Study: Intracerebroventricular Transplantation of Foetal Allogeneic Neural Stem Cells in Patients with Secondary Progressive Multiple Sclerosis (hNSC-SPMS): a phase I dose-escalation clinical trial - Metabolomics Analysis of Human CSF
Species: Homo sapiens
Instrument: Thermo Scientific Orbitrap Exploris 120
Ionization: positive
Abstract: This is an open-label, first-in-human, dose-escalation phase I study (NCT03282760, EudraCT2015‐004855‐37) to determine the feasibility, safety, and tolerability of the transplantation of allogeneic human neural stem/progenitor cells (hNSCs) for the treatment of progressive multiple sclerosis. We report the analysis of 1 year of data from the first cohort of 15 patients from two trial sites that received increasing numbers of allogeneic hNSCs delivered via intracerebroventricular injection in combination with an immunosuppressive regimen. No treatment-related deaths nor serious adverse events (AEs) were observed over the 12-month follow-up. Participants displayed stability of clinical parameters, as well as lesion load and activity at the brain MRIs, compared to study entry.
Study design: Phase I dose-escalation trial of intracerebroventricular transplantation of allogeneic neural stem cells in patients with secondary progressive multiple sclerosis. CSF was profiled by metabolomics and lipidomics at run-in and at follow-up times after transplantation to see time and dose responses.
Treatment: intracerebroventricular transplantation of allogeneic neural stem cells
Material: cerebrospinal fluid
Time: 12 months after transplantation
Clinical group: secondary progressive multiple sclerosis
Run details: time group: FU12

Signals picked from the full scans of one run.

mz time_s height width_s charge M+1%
808.166 221 4.9e4 2 - -
124.087 221 7.4e5 1 - -
780.194 221 6.9e5 2 - -
113.071 221 6.6e5 1 1 8
890.234 221 2.9e5 6 1 83
808.225 221 1.0e5 1 - -
101.108 221 8.5e4 2 - -
125.071 221 7.8e4 1 - -
747.154 221 6.9e4 3 - -
727.144 221 6.8e4 1 - -
82.053 221 6.7e4 5 - -
127.087 221 5.6e4 9 - -
810.219 221 5.6e4 1 - -
229.141 221 5.6e4 18 - -
84.081 221 5.1e4 2 - -
807.127 221 4.9e4 1 - -
859.128 221 4.8e4 5 - -
166.098 221 4.6e4 2 - -
122.097 221 4.4e4 2 - -
115.123 221 4.3e4 1 - -
83.060 221 7.1e5 1 - -
87.092 221 4.0e5 1 - -
851.172 222 2.6e5 4 - -
535.170 222 2.3e5 4 - -
308.026 222 1.7e5 5 - -
305.157 222 5.5e4 2 - -
804.245 222 2.1e5 3 - -
892.231 222 1.7e5 6 - -
141.959 222 5.0e4 1 - -
149.045 222 1.1e5 4 - -
301.059 222 9.8e4 2 - -
390.112 222 9.2e4 4 - -
752.143 222 8.8e4 2 - -
415.037 222 8.5e4 4 - -
190.071 222 6.5e4 4 - -
372.105 223 1.1e5 2 - -
114.128 223 4.4e4 2 - -
802.248 223 6.4e5 5 - -
297.082 223 6.2e5 4 - -
224.063 223 1.4e5 3 - -
790.246 223 7.6e4 5 1 74
538.164 223 5.0e4 4 - -
446.120 223 3.8e5 5 - -
300.061 223 1.0e5 3 - -
751.143 223 8.2e4 4 - -
355.070 223 7.4e5 5 1 28
503.108 223 5.0e5 3 1 39
849.176 223 4.8e5 5 1 67
917.164 223 4.0e5 5 1 76
389.112 223 3.8e5 4 - -
725.163 223 3.8e5 3 1 59
429.089 223 3.5e5 3 - -
248.059 223 2.7e5 4 - -
322.078 223 2.6e5 3 - -
766.165 223 2.3e5 4 1 71
765.159 223 2.1e5 4 - -
298.082 223 1.6e5 4 - -
167.055 223 1.4e5 3 - -
359.028 223 1.3e5 5 - -
871.159 223 1.2e5 4 1 75
382.044 223 1.2e5 3 - -
431.086 223 5.6e4 3 - -
195.422 223 4.5e4 2 - -
803.248 224 4.0e5 5 - -
299.062 224 3.6e5 4 - -
447.117 224 2.4e5 5 1 40
852.171 224 1.7e5 2 1 55
281.051 224 1.3e5 4 - -
299.079 224 9.6e4 3 - -
170.096 224 9.5e4 6 - -
447.100 224 7.4e4 3 - -
100.112 224 6.3e4 24 - -
75.100 224 8.3e4 5 - -
805.245 224 7.5e4 4 - -
430.089 224 1.3e5 4 - -
229.141 224 7.0e4 4 - -
543.118 224 5.7e4 4 - -
669.156 225 6.9e5 2 1 54
67.042 225 8.6e4 5 - -
779.135 225 8.4e4 2 - -
373.105 225 6.7e4 1 - -
338.342 225 4.6e4 1 - -
780.194 225 4.6e5 2 - -
745.153 225 1.3e5 2 1 57
131.904 225 4.1e4 2 - -
124.087 225 6.8e5 1 - -
101.071 225 4.2e5 2 - -
174.128 225 1.8e5 24 - -
732.223 225 1.3e5 2 1 42
808.225 225 1.2e5 1 1 73
101.108 225 1.1e5 3 - -
88.076 225 9.7e4 2 - -
131.534 225 4.4e4 2 - -
615.140 225 9.1e4 3 - -
127.087 225 8.5e4 4 - -
125.071 225 7.2e4 2 - -
243.942 226 8.7e4 1 - -
326.877 226 5.9e4 1 - -
953.303 226 5.5e4 2 - -
111.020 226 2.4e5 2 - -
